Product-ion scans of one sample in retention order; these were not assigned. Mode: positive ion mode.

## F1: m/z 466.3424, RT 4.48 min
mz = [227.1432,213.1597,319.2404,412.2810,199.1461,463.2857,229.1578,159.1147,243.1723,413.2804,337.2525,158.0866,387.9630,191.1527,212.1241,73.9824,277.1894,305.1988,137.1352,221.1407,223.1468,338.2561]
abundance = [1.00,0.83,0.81,0.81,0.71,0.71,0.66,0.65,0.57,0.55,0.54,0.52,0.49,0.47,0.47,0.45,0.45,0.45,0.44,0.44,0.44,0.44]

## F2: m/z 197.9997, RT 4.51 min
mz = [156.9606,120.9520,138.9495,121.0287,116.9794,158.9707,106.0611,130.0525,122.9480,191.0964,140.9488,157.9604,140.9821,152.9501,140.9532,139.9488,175.9856,195.1819,128.0582,138.9538,174.9749,136.9185]
abundance = [1.00,0.95,0.71,0.61,0.52,0.52,0.47,0.45,0.41,0.41,0.39,0.38,0.37,0.37,0.36,0.34,0.34,0.34,0.33,0.33,0.33,0.32]

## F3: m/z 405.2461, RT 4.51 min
mz = [98.0657,119.0790,117.0913,328.8394,120.0737,197.0270,203.0285,275.9647,299.1509,245.1354,336.1743,371.2231,134.9946,214.9103,286.9029,327.9160,248.0954,290.1655,362.8760,368.8837,194.9067,384.8838]
abundance = [1.00,0.98,0.96,0.94,0.92,0.91,0.89,0.89,0.89,0.87,0.87,0.85,0.83,0.83,0.83,0.83,0.81,0.79,0.79,0.79,0.77,0.77]

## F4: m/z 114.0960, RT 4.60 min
mz = [114.0901]
abundance = [1.00]

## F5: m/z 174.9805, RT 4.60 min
mz = [137.9429,154.9567,106.9897,138.9521,139.1306,156.9613,156.9414,119.8971,122.9480,134.9419,116.9710,145.0906,158.9680,97.9908,112.9122,129.0715,134.0873,105.0815,156.0077,116.9342,139.0132,162.0794]
abundance = [1.00,0.97,0.92,0.89,0.87,0.85,0.84,0.79,0.75,0.75,0.71,0.69,0.69,0.66,0.61,0.59,0.59,0.57,0.57,0.54,0.51,0.44]

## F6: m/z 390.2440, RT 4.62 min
mz = [382.9610,388.2374,124.0826,170.0870,383.9354,277.9653,290.3485,321.1036,328.2116,242.1188,242.1467,269.9175,189.0985,358.3329,368.8646,337.8953,375.1142,333.2393,205.1269,318.8926,388.2937,234.1398]
abundance = [1.00,0.89,0.87,0.79,0.77,0.74,0.74,0.73,0.73,0.71,0.71,0.71,0.69,0.69,0.69,0.68,0.68,0.66,0.63,0.63,0.63,0.61]

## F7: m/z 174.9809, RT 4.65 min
mz = [138.9485,120.9520,121.0243,88.9511,119.1029,139.9582,148.0763,156.9663,132.9695,152.9501,128.9901,116.9292,128.0582,137.1655,166.0257,134.9391,134.9807,158.0880]
abundance = [1.00,0.75,0.64,0.52,0.52,0.50,0.48,0.46,0.45,0.43,0.42,0.36,0.35,0.33,0.33,0.30,0.28,0.17]

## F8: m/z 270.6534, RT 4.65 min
mz = [173.1350,253.1337,155.0868,169.0942,184.1040,261.9429,200.1094,248.9395,151.0385,172.0916,99.0460,179.1018,226.1262,127.0735,205.0841,157.1010,209.8920,210.1084,244.1299,204.9331,225.1605,113.9828]
abundance = [1.00,1.00,0.94,0.94,0.92,0.92,0.90,0.88,0.85,0.85,0.83,0.83,0.83,0.79,0.79,0.77,0.77,0.77,0.77,0.75,0.75,0.73]

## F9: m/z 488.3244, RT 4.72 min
mz = [470.2809,184.0682,178.7929,478.7702,206.0658,342.6610,414.2740,338.2722,185.1154,413.3337,373.8162,257.1395,260.0778,263.0360,275.1122,352.8157,388.0374,107.0844,360.8692,398.9461,413.2644,423.1926]
abundance = [1.00,0.62,0.50,0.47,0.46,0.46,0.43,0.41,0.39,0.38,0.37,0.35,0.35,0.34,0.33,0.33,0.33,0.32,0.32,0.32,0.32,0.32]

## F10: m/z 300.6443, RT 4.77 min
mz = [260.9227,139.0683,242.0321,217.1101,247.9292,264.1412,138.0829,214.1523,204.9900,140.1465,210.0824,243.0643,107.0885,185.0856,217.0515,202.1445,209.9526,233.1081,244.1298,292.8875,119.0833,252.8962]
abundance = [1.00,0.74,0.68,0.63,0.60,0.59,0.57,0.53,0.51,0.49,0.48,0.48,0.47,0.46,0.46,0.45,0.45,0.45,0.45,0.44,0.43,0.43]

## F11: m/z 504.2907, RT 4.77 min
mz = [327.3431,365.3484,448.7191,324.1782,370.8895,446.8659,464.8237,172.0394,414.1434,442.5385,165.0833,289.1086,171.0982,227.9586,316.8485,233.2175,390.9757,336.8022,435.0255,366.4259,322.0673,469.9442]
abundance = [1.00,0.93,0.83,0.75,0.75,0.75,0.73,0.72,0.70,0.67,0.65,0.65,0.63,0.63,0.62,0.60,0.58,0.55,0.55,0.52,0.47,0.47]

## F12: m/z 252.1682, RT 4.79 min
mz = [198.9248,230.9298,222.9023,208.0247,184.1040,165.9129,179.1071,234.9541,166.9605,173.1271,229.0026,216.1814,156.9713,175.0389,175.0574,183.0415,191.9061,211.1338,212.9597,121.0242,184.0797,183.9825]
abundance = [1.00,0.74,0.73,0.72,0.66,0.64,0.57,0.57,0.55,0.54,0.53,0.51,0.50,0.50,0.50,0.50,0.50,0.49,0.49,0.47,0.47,0.46]

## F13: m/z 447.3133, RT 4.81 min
mz = [199.1448,286.7309,175.1074,107.0535,153.0510,308.9796,245.1509,413.1961,392.1809,133.0983,295.2084,320.3978,284.0779,227.1406,295.8517,335.1787,397.0758,346.8963,195.0206,241.1133,262.9134,300.9367]
abundance = [1.00,0.94,0.87,0.76,0.74,0.74,0.70,0.70,0.69,0.67,0.67,0.66,0.64,0.63,0.61,0.61,0.60,0.56,0.54,0.54,0.54,0.53]

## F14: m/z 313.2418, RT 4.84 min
mz = [268.2068,184.1106,241.1287,190.8845,241.1751,254.1815,294.9141,275.0858,248.1455,244.1236,185.1199,212.1434,226.1471,98.8952,215.8128,109.0916,269.2051,131.0827,294.3268,187.1275,99.0438,111.0440]
abundance = [1.00,0.97,0.70,0.68,0.63,0.61,0.61,0.59,0.58,0.57,0.56,0.56,0.56,0.53,0.53,0.52,0.52,0.51,0.51,0.49,0.48,0.46]

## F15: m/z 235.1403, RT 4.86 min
mz = [198.9299,189.0766,193.1406,216.9429,180.9257,179.1097,124.0005,134.9506,165.9026,192.1267,185.9233,139.0203,170.0143,179.0485,195.9027,134.0988,187.8770,193.0659]
abundance = [1.00,0.56,0.50,0.46,0.44,0.42,0.37,0.37,0.37,0.37,0.36,0.36,0.32,0.28,0.27,0.24,0.20,0.20]

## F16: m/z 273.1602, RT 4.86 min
mz = [216.9312,167.0814,190.0796,160.9941,187.0894,205.1496,105.0652,231.1370,144.9587,192.1792,96.9826,140.0100,192.1074,229.1110,107.0849,222.1392,204.1133,213.1339,235.1202,118.9074,212.9336,182.1136]
abundance = [1.00,0.85,0.77,0.73,0.72,0.72,0.71,0.69,0.68,0.68,0.65,0.65,0.65,0.65,0.64,0.64,0.63,0.63,0.63,0.62,0.62,0.60]

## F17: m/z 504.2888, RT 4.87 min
mz = [238.8778,348.8267,413.8761,184.0824,262.1297,162.0464,375.9974,270.0778,502.2331,223.0984,252.8930,457.1273,250.1814,325.1358,487.2608,199.1785,409.8448,205.1264,442.9279,143.9755,289.1294,321.2391]
abundance = [1.00,1.00,0.98,0.96,0.93,0.84,0.75,0.73,0.73,0.71,0.71,0.67,0.65,0.64,0.64,0.62,0.62,0.60,0.60,0.58,0.56,0.53]

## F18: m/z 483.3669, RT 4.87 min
mz = [412.2831,337.2512,295.2426,357.9712,428.8596,221.0814,381.0108,158.0822,227.1427,357.9411,392.8118,163.1429,199.1476,227.1750,430.3016,304.0870,407.2982,302.8595,256.1776,325.1645,117.0913,437.1536]
abundance = [1.00,0.90,0.55,0.39,0.39,0.38,0.38,0.36,0.36,0.34,0.33,0.32,0.32,0.32,0.32,0.32,0.32,0.31,0.28,0.28,0.28,0.27]

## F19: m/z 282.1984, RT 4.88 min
mz = [184.1114,107.0844,168.0837,185.1328,134.9738,185.1144,212.9336,154.0672,144.0949,182.0894,129.0695,203.1419,228.1359,235.0082,96.8964,169.0877,195.1012,210.1270,172.1020,212.1385,223.1133,170.9524]
abundance = [1.00,0.14,0.14,0.14,0.14,0.13,0.11,0.11,0.11,0.10,0.09,0.09,0.09,0.09,0.09,0.08,0.08,0.08,0.08,0.08,0.08,0.07]

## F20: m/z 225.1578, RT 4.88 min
mz = [138.9631,149.0207,87.0170,120.9538,166.9564,189.9479,119.9624,156.9714,95.0848,119.0942,121.0987,179.0671,120.0736,150.0202,210.1318,101.9468,127.9726,138.9786,178.8994,198.1377,175.9908,174.9810]
abundance = [1.00,0.72,0.48,0.48,0.45,0.45,0.43,0.40,0.39,0.38,0.34,0.34,0.33,0.33,0.33,0.31,0.31,0.29,0.29,0.29,0.28,0.27]

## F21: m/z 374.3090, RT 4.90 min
mz = [144.1024,297.2048,111.0797,195.1745,251.9064,145.1049,179.1790,193.0216,177.1657,308.9935,329.8832,126.1016,120.0823,123.1212,303.1436,85.0233,139.0695,97.1042,187.9152,189.0164,346.8666,135.1241]
abundance = [1.00,0.61,0.58,0.38,0.31,0.30,0.30,0.30,0.29,0.29,0.29,0.28,0.28,0.27,0.27,0.26,0.26,0.26,0.25,0.24,0.24,0.24]

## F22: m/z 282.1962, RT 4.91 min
mz = [184.1144,185.1086,213.0788,212.1431,182.0008,143.0123,154.0647,199.0605,232.9684,180.1100,119.0855,159.0127,210.1272,224.1402,135.0825,273.0297,135.9978,153.1446,179.0351,224.0836,107.0844,150.9040]
abundance = [1.00,0.81,0.62,0.54,0.53,0.52,0.51,0.51,0.51,0.49,0.48,0.48,0.47,0.47,0.46,0.46,0.44,0.43,0.42,0.42,0.41,0.41]

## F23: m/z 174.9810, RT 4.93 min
mz = [156.9578,129.0715,132.9924,134.9529,120.9410,138.9536,121.9456,140.9525,119.0855,122.9279,138.0247,105.0407,94.8986,117.0629,145.0594,158.1130,123.9983]
abundance = [1.00,0.70,0.61,0.61,0.59,0.59,0.58,0.58,0.55,0.54,0.54,0.50,0.43,0.41,0.34,0.13,0.12]

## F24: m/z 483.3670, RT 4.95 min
mz = [337.2477,412.2852,381.4200,227.1449,357.3764,274.1754,414.2973,138.0948,209.1480,326.8931,398.0719,121.0987,125.0978,205.9800,287.0410,158.0829,278.1578,253.1938,200.1459,227.1749,238.1646,210.1343]
abundance = [1.00,0.65,0.37,0.36,0.34,0.32,0.32,0.31,0.29,0.29,0.29,0.28,0.28,0.28,0.28,0.27,0.27,0.27,0.26,0.26,0.26,0.25]

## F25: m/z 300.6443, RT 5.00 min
mz = [244.1279,291.9141,205.1297,241.0545,200.2023,293.0581,232.1154,215.8830,121.1053,159.1156,109.1020,142.1258,123.0802,171.0435,269.8848,245.1536,185.1113,219.8904,229.0447,263.1716,281.2268,214.1086]
abundance = [1.00,0.61,0.53,0.49,0.48,0.48,0.46,0.44,0.43,0.43,0.41,0.41,0.39,0.39,0.39,0.38,0.37,0.37,0.35,0.35,0.35,0.34]

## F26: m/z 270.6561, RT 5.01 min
mz = [165.0679,189.1286,113.0582,253.1323,268.1350,172.0733,159.1156,109.0978,175.0916,230.9313,199.1391,239.1120,219.1443,227.1809,187.1384,226.1232,232.9380,130.1228,205.1297,107.0823,178.1281,200.1403]
abundance = [1.00,0.96,0.93,0.91,0.91,0.89,0.87,0.84,0.84,0.84,0.80,0.80,0.75,0.75,0.71,0.71,0.71,0.70,0.68,0.66,0.66,0.66]

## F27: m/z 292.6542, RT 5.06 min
mz = [223.1505,207.1272,184.9963,290.2570,198.0929,244.1329,262.1845,189.0602,214.1581,236.1233,168.0708,249.1782,269.0680,151.0434,208.9358,226.1172,260.0457,197.0885,233.1112,251.0889,253.1337,107.0823]
abundance = [1.00,0.93,0.88,0.88,0.85,0.85,0.82,0.80,0.80,0.80,0.78,0.78,0.77,0.75,0.75,0.75,0.75,0.73,0.72,0.72,0.70,0.68]

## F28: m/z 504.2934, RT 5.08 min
mz = [172.9988,400.3189,253.1812,259.1253,360.4194,213.1748,377.4191,489.2928,400.8248,144.0591,208.0649,335.2257,405.8575,501.2835,445.2685,502.2688,418.9776,446.8196,117.0870,227.0100,450.2340,261.1349]
abundance = [1.00,0.89,0.79,0.76,0.63,0.62,0.62,0.61,0.59,0.58,0.58,0.58,0.56,0.56,0.51,0.51,0.49,0.49,0.45,0.45,0.45,0.44]

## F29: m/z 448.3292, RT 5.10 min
mz = [266.1726,333.0431,225.1784,166.0052,180.9364,219.1001,93.0713,342.3626,132.1011,158.1080,330.0207,319.2445,373.3430,437.2702,211.1416,212.8697,243.0612,149.1342,321.1678,414.2974,360.8012,415.1324]
abundance = [1.00,0.61,0.60,0.57,0.57,0.56,0.54,0.51,0.49,0.49,0.49,0.48,0.48,0.48,0.47,0.47,0.45,0.44,0.44,0.44,0.43,0.43]

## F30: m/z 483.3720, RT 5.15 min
mz = [412.2870,337.2532,209.1365,321.2462,412.3347,338.2608,295.2631,117.0956,235.1395,227.1821,169.0942,299.1370,380.8488,430.2865,156.0700,253.1083,261.1284,214.1640,227.1455,348.4067,401.7776,204.0933]
abundance = [1.00,0.49,0.46,0.29,0.29,0.22,0.21,0.20,0.20,0.20,0.19,0.19,0.18,0.18,0.18,0.17,0.17,0.17,0.17,0.17,0.17,0.16]

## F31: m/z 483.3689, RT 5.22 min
mz = [337.2510,412.2851,413.2802,320.2491,338.2554,353.7512,319.2430,158.0775,339.2653,430.2852,225.1697,189.1425,299.9675,237.1032,161.1332,171.1140,241.1643,381.2183,242.1840,252.1500,227.1434,299.1820]
abundance = [1.00,0.63,0.26,0.24,0.24,0.24,0.19,0.18,0.17,0.17,0.16,0.15,0.15,0.15,0.15,0.15,0.15,0.15,0.15,0.14,0.14,0.14]

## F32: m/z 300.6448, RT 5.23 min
mz = [142.1226,128.0695,152.9281,244.1284,248.1144,111.1133,210.0277,127.9840,128.1033,201.0708,163.0337,193.0965,254.1292,187.1222,224.1374,299.1029,136.9349,153.0856,259.1928,135.0520,203.1137,125.0901]
abundance = [1.00,0.59,0.44,0.41,0.40,0.38,0.38,0.36,0.36,0.36,0.35,0.35,0.35,0.34,0.33,0.33,0.32,0.32,0.32,0.32,0.32,0.31]

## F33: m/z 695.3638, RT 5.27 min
mz = [466.8949,51.9042,136.0560,513.3297,534.2925,586.2338,564.7764,307.2156,657.1526,411.0430,327.1455,310.0374,401.8699,517.2243,135.0572,171.1349,570.5334,678.8091,554.7368,448.8798,511.7886,250.1754]
abundance = [1.00,0.90,0.90,0.90,0.85,0.85,0.83,0.81,0.73,0.71,0.69,0.67,0.67,0.67,0.65,0.65,0.65,0.65,0.63,0.62,0.62,0.60]

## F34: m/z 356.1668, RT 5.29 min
mz = [219.0090,156.0343,149.0225,158.9953,315.1117,275.1125,313.1443,245.0789,194.0963,148.0740,124.9862,228.0584,249.0999,219.9379,282.2194,160.1167,96.0149,169.9781,222.8609,227.9138,268.8953,223.1492]
abundance = [1.00,0.90,0.87,0.66,0.61,0.60,0.59,0.58,0.57,0.56,0.54,0.52,0.52,0.50,0.50,0.49,0.48,0.47,0.47,0.47,0.47,0.44]

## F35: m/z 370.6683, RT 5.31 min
mz = [219.0887,127.0378,329.2161,169.1149,283.9709,264.0315,171.1166,258.9398,183.0767,355.2578,245.1512,266.9470,243.1515,128.9586,201.0776,162.0669,280.9602,325.0966,166.0900,189.1233,261.1255,317.0084]
abundance = [1.00,0.89,0.84,0.70,0.65,0.64,0.61,0.61,0.59,0.58,0.56,0.56,0.54,0.52,0.52,0.51,0.51,0.51,0.50,0.50,0.50,0.50]

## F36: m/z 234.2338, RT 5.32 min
mz = [201.0799,216.9386,232.2063,101.9490,133.1005,183.0686,219.0851,144.9373,173.9312,120.0454,140.8995,105.0674,170.0949,178.9288,144.1238,189.0741,205.1214,165.0860,218.8618,166.9993,190.9397,219.1092]
abundance = [1.00,0.88,0.73,0.63,0.61,0.57,0.56,0.55,0.54,0.52,0.52,0.50,0.49,0.49,0.48,0.48,0.48,0.46,0.45,0.42,0.42,0.42]

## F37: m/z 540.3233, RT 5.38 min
mz = [262.2513,263.2552,406.9211,395.4795,341.0458,95.0674,219.2035,265.0966,246.2369,263.1686,133.0967,151.1439,433.4747,119.0834,291.2313,364.9608,250.2919,447.1483,115.0756,164.9147,284.1453,428.8541]
abundance = [1.00,0.24,0.11,0.11,0.10,0.10,0.10,0.10,0.09,0.09,0.09,0.09,0.09,0.08,0.08,0.08,0.08,0.08,0.08,0.08,0.08,0.08]

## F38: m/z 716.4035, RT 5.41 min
mz = [276.2708,277.2724,243.0180,243.1514,199.0663,259.2281,347.9985,247.2466,283.0291,294.2779,137.0980,524.3372,325.1684,696.3186,133.1005,210.2182,164.1539,558.6345,598.8304,233.2239,226.8993,437.1956]
abundance = [1.00,0.55,0.35,0.35,0.34,0.32,0.32,0.30,0.30,0.27,0.26,0.26,0.26,0.26,0.25,0.25,0.24,0.24,0.24,0.23,0.23,0.23]

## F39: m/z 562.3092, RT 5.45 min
mz = [283.0194,184.0745,302.2470,375.1453,231.1010,527.1851,420.8419,259.2505,284.0144,147.1164,107.0412,285.0209,332.1758,293.1842,447.0893,503.2690,209.1230,263.8859,323.0149,479.0581,518.8098,221.9200]
abundance = [1.00,0.26,0.22,0.19,0.18,0.18,0.17,0.16,0.16,0.16,0.15,0.15,0.15,0.14,0.14,0.14,0.14,0.14,0.14,0.14,0.14,0.13]

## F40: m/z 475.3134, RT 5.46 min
mz = [250.1756,251.1721,349.2770,253.1846,376.2912,252.1595,353.2423,159.0832,431.5044,360.8506,147.1164,280.9709,395.4438,105.0673,149.0905,440.8405,96.0734,297.2504,346.8448,463.2120,109.0626,205.1327]
abundance = [1.00,0.77,0.47,0.39,0.39,0.37,0.37,0.36,0.36,0.33,0.33,0.32,0.32,0.31,0.31,0.31,0.30,0.30,0.30,0.30,0.29,0.29]

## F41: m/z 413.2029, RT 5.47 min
mz = [262.2525,322.9930,384.0438,410.9877,356.6559,281.2782,245.2260,133.0629,413.2006,263.2522,300.1158,366.0280,339.9182,343.2179,216.0616,264.2690,110.0710,115.0351,215.0972,263.0604,390.8816,286.0777]
abundance = [1.00,0.95,0.66,0.54,0.48,0.43,0.43,0.40,0.36,0.34,0.32,0.32,0.31,0.30,0.29,0.29,0.29,0.28,0.28,0.28,0.28,0.27]

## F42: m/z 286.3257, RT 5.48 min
mz = [184.1177,217.1279,128.9676,171.1088,125.0548,190.9177,109.0626,245.0390,183.0767,201.0828,174.9311,253.1497,244.9362,216.8699,226.9202,237.1063,106.0838,181.1053,80.0477,167.0764,198.9315,127.0288]
abundance = [1.00,0.52,0.43,0.42,0.41,0.41,0.41,0.40,0.39,0.39,0.38,0.38,0.37,0.36,0.35,0.35,0.34,0.34,0.33,0.33,0.32,0.30]

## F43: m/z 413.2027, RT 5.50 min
mz = [262.2564,322.9907,384.0443,280.2636,245.2229,341.0016,193.1933,357.6590,339.8815,263.0685,172.0186,301.1891,381.0163,366.0328,370.8836,174.8048,233.0622,333.1560,276.1369,317.1536,289.0986,371.1544]
abundance = [1.00,0.42,0.40,0.21,0.21,0.21,0.19,0.17,0.16,0.16,0.16,0.16,0.16,0.15,0.15,0.15,0.14,0.14,0.14,0.14,0.13,0.13]

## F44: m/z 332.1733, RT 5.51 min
mz = [154.9464,136.9284,180.9526,130.9963,137.0631,296.8902,276.9212,260.0523,187.0760,211.9503,290.1487,226.0875,186.0728,219.0826,109.0106,212.9454,153.0216,194.9485,330.2958,232.0035,235.0970,140.9869]
abundance = [1.00,0.80,0.80,0.60,0.60,0.60,0.58,0.56,0.52,0.50,0.50,0.48,0.47,0.47,0.43,0.43,0.41,0.41,0.41,0.40,0.40,0.38]

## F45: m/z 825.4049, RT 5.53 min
mz = [366.0334,546.1040,602.2586,384.0429,205.1242,129.0558,584.2498,692.4268,746.3032,686.8132,445.0840,528.1086,529.0695,616.7303,262.2548,263.2651,503.5324,664.2927,666.2866,409.1525,175.0259,564.7668]
abundance = [1.00,0.94,0.61,0.54,0.43,0.40,0.40,0.40,0.39,0.38,0.36,0.36,0.36,0.36,0.34,0.34,0.34,0.34,0.34,0.33,0.32,0.32]

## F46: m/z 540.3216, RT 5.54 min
mz = [262.2520,263.2535,133.1030,135.1173,537.8085,313.1467,125.1046,96.0773,265.2813,383.8538,94.0678,194.0269,282.2695,337.3251,459.3347,368.9642,358.8759,446.8368,108.0754,109.0272,119.0856,223.1789]
abundance = [1.00,0.28,0.22,0.19,0.17,0.17,0.15,0.15,0.15,0.15,0.15,0.15,0.14,0.14,0.14,0.14,0.13,0.13,0.13,0.13,0.13,0.13]

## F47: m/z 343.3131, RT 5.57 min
mz = [240.2324,241.2336,144.1046,159.0279,213.0238,109.1041,165.1013,163.0464,273.8956,286.1383,164.9172,131.0031,216.8669,335.9009,227.0522,183.1720,307.0272,294.9180,188.1037,216.9344,136.0815,170.9214]
abundance = [1.00,0.37,0.20,0.19,0.19,0.18,0.17,0.16,0.16,0.16,0.15,0.15,0.15,0.15,0.14,0.14,0.14,0.14,0.12,0.12,0.12,0.12]

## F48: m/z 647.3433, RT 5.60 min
mz = [368.0495,350.0391,262.2480,263.2477,270.0724,351.0511,151.0802,341.2111,438.3116,168.1097,477.4998,473.0607,303.1404,378.0963,630.4232,501.8188,348.2139,515.8490,134.9993,281.2564,277.1862,499.1604]
abundance = [1.00,0.43,0.27,0.16,0.14,0.13,0.13,0.13,0.13,0.13,0.12,0.12,0.11,0.11,0.11,0.11,0.10,0.10,0.10,0.10,0.10,0.10]

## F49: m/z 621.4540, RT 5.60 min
mz = [415.8224,441.2042,373.0164,374.9102,539.2911,354.1556,325.1899,175.1234,268.1320,566.2198,582.3942,617.1901,401.2396,434.2001,129.0693,438.1741,482.8644,338.1810,447.8640,584.3941,421.2748,437.1924]
abundance = [1.00,0.93,0.91,0.83,0.83,0.82,0.78,0.76,0.76,0.76,0.76,0.76,0.74,0.72,0.70,0.70,0.70,0.67,0.67,0.67,0.65,0.65]

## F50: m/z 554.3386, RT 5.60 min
mz = [276.2694,394.9333,183.1036,281.1270,352.1620,111.1175,459.6590,137.1260,225.1129,107.0824,275.1190,233.2269,274.1460,380.8259,445.2604,192.0055,259.2385,327.1485,409.1484,410.8411,123.1134,262.9814]
abundance = [1.00,0.47,0.32,0.32,0.32,0.31,0.31,0.31,0.29,0.28,0.28,0.27,0.27,0.27,0.27,0.27,0.27,0.27,0.26,0.26,0.25,0.25]

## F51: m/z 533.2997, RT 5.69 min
mz = [263.9150,173.1168,483.1968,182.0869,348.9608,194.1018,354.8564,479.0319,252.2574,498.3203,448.9387,140.1420,185.0397,286.1349,178.0566,266.1670,279.1082,191.1432,343.1736,440.3349,472.9178,133.0936]
abundance = [1.00,0.98,0.98,0.96,0.94,0.91,0.91,0.87,0.83,0.83,0.81,0.79,0.79,0.79,0.77,0.77,0.77,0.76,0.76,0.76,0.76,0.74]

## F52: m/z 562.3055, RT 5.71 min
mz = [283.0173,265.0077,284.0226,320.2520,203.0507,301.0233,285.0238,280.9819,185.0482,302.2420,295.2257,184.0771,295.0923,244.1269,300.2950,238.9510,264.9669,323.2044,443.0288,201.1583,320.2876,294.1938]
abundance = [1.00,0.17,0.15,0.13,0.09,0.07,0.07,0.07,0.06,0.06,0.06,0.06,0.06,0.05,0.05,0.05,0.05,0.05,0.05,0.05,0.05,0.05]

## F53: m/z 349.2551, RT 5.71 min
mz = [215.1766,121.1032,159.0295,173.0984,119.0820,161.1290,57.9545,160.1198,135.0594,178.0778,313.9255,129.0557,134.1012,257.2322,149.1002,135.0803,199.0803,262.8781,278.8688,150.1203,171.0489,291.1225]
abundance = [1.00,0.74,0.63,0.63,0.62,0.62,0.61,0.60,0.59,0.58,0.57,0.55,0.55,0.55,0.54,0.53,0.53,0.53,0.53,0.51,0.51,0.51]

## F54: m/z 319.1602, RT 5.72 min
mz = [209.1477,262.1750,176.0464,317.2047,199.1449,221.1112,219.1975,256.9705,207.0757,209.0798,222.8876,249.1406,277.0437,156.0028,242.1499,265.2067,199.2264,202.8896,280.8767,127.1095,149.1342,235.1763]
abundance = [1.00,0.37,0.25,0.23,0.21,0.21,0.20,0.20,0.19,0.19,0.19,0.19,0.19,0.17,0.16,0.16,0.16,0.16,0.16,0.15,0.15,0.15]

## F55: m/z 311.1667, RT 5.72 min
mz = [309.1267,136.9279,201.0782,237.1001,222.0178,280.9776,111.9710,211.1484,149.1270,212.9454,238.9672,111.0420,117.0957,164.9223,286.0507,249.0935,265.0965,180.9044,198.1098,235.2038,107.0845,158.1106]
abundance = [1.00,0.75,0.69,0.62,0.51,0.51,0.50,0.50,0.48,0.48,0.47,0.46,0.46,0.46,0.46,0.45,0.45,0.44,0.44,0.44,0.43,0.43]

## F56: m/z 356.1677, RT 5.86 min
mz = [293.0556,275.1199,156.0343,194.0928,228.0574,147.0313,313.1427,219.0137,158.9951,311.0651,237.0612,277.1339,130.9998,155.0285,219.0495,161.0134,107.0855,183.0416,233.0301,189.0028,312.0733,173.1272]
abundance = [1.00,0.87,0.70,0.67,0.57,0.50,0.35,0.29,0.28,0.28,0.26,0.26,0.23,0.23,0.21,0.20,0.19,0.19,0.19,0.18,0.18,0.16]

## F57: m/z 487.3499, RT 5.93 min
mz = [104.1059,293.0546,446.8913,388.9084,235.0968,207.1158,215.1701,335.1533,173.0801,222.1898,282.1490,142.9385,289.1560,380.4685,158.9952,276.1300,121.1012,193.1573,335.2627,305.1675,337.6869,351.7959]
abundance = [1.00,0.98,0.77,0.71,0.67,0.64,0.64,0.62,0.60,0.60,0.60,0.57,0.57,0.57,0.56,0.56,0.55,0.55,0.55,0.52,0.51,0.51]

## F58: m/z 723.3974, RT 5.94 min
mz = [612.0137,559.3965,307.1507,453.1657,477.2039,449.1115,462.2399,438.1809,514.0963,228.0429,640.7402,561.7245,143.0814,524.3734,510.0561,582.7879,364.2081,426.8201,115.0756,358.7023,424.3113,647.7620]
abundance = [1.00,0.88,0.74,0.74,0.71,0.70,0.70,0.67,0.67,0.65,0.65,0.64,0.62,0.62,0.61,0.61,0.56,0.56,0.55,0.55,0.53,0.53]

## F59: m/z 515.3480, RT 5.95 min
mz = [184.0740,185.1290,235.1273,145.0930,149.1308,163.1463,339.0526,147.1159,358.1483,207.1501,104.1004,178.1297,97.1062,137.1259,235.9705,91.0508,167.1046,178.1666,512.3196,173.1293,233.2267,233.8686]
abundance = [1.00,0.39,0.29,0.24,0.23,0.23,0.23,0.21,0.21,0.20,0.19,0.19,0.19,0.19,0.19,0.19,0.19,0.19,0.19,0.18,0.18,0.18]

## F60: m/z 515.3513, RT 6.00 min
mz = [184.0723,512.3585,243.2110,135.1126,261.2146,513.3583,181.0838,211.1483,330.2161,191.0359,360.0418,203.9712,177.1626,132.1012,241.1911,286.0641,104.1050,171.1165,265.1386,135.0802,176.0411,185.0784]
abundance = [1.00,0.47,0.44,0.34,0.34,0.34,0.30,0.28,0.26,0.26,0.26,0.25,0.24,0.24,0.23,0.23,0.23,0.23,0.22,0.22,0.22,0.22]

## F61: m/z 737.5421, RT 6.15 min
mz = [533.2695,327.1885,437.1767,335.1679,321.1180,452.2595,733.4772,392.3269,313.1536,340.1713,358.1783,383.6782,420.2784,435.1710,520.0751,503.2107,715.8337,369.1897,127.0355,264.0540,452.3272,230.2484]
abundance = [1.00,0.94,0.92,0.90,0.84,0.81,0.81,0.77,0.71,0.71,0.69,0.68,0.68,0.68,0.68,0.66,0.66,0.63,0.61,0.61,0.61,0.60]

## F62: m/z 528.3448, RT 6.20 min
mz = [159.1133,286.2527,275.1219,285.2384,277.1352,149.1026,197.1389,145.1006,311.0685,315.1786,147.1212,191.9889,221.1526,191.1074,211.2089,185.0857,257.1914,276.1235,175.1128,261.1447,158.9978,177.0090]
abundance = [1.00,0.66,0.59,0.57,0.52,0.50,0.44,0.43,0.43,0.43,0.42,0.42,0.42,0.41,0.41,0.40,0.40,0.40,0.39,0.39,0.38,0.38]

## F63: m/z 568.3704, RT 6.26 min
mz = [184.0720,185.0739,146.9827,119.0812,290.1588,508.2575,147.1164,276.1334,266.9534,265.1872,317.0046,361.2741,159.1208,247.1559,289.1798,106.1083,293.2046,166.0566,330.0461,385.2691,186.0745,409.2932]
abundance = [1.00,0.31,0.17,0.11,0.11,0.10,0.09,0.09,0.08,0.08,0.08,0.08,0.08,0.08,0.08,0.08,0.08,0.07,0.07,0.07,0.07,0.07]

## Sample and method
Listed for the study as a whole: Acropora, Porites
Mass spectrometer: maXis
Study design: Coral holobionts on remote reef islands were sampled along transects across the interface with competing algae or other corals. Samples A to E run from coral, through the interaction zone, into the competitor. The study tests how self versus non-self interactions change the coral metabolome.
Setting: Vostok island
Material: coral or algae tissue disc
Extract: 70% methanol
Transect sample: A
Method: maXis qTOF positive mode
Title: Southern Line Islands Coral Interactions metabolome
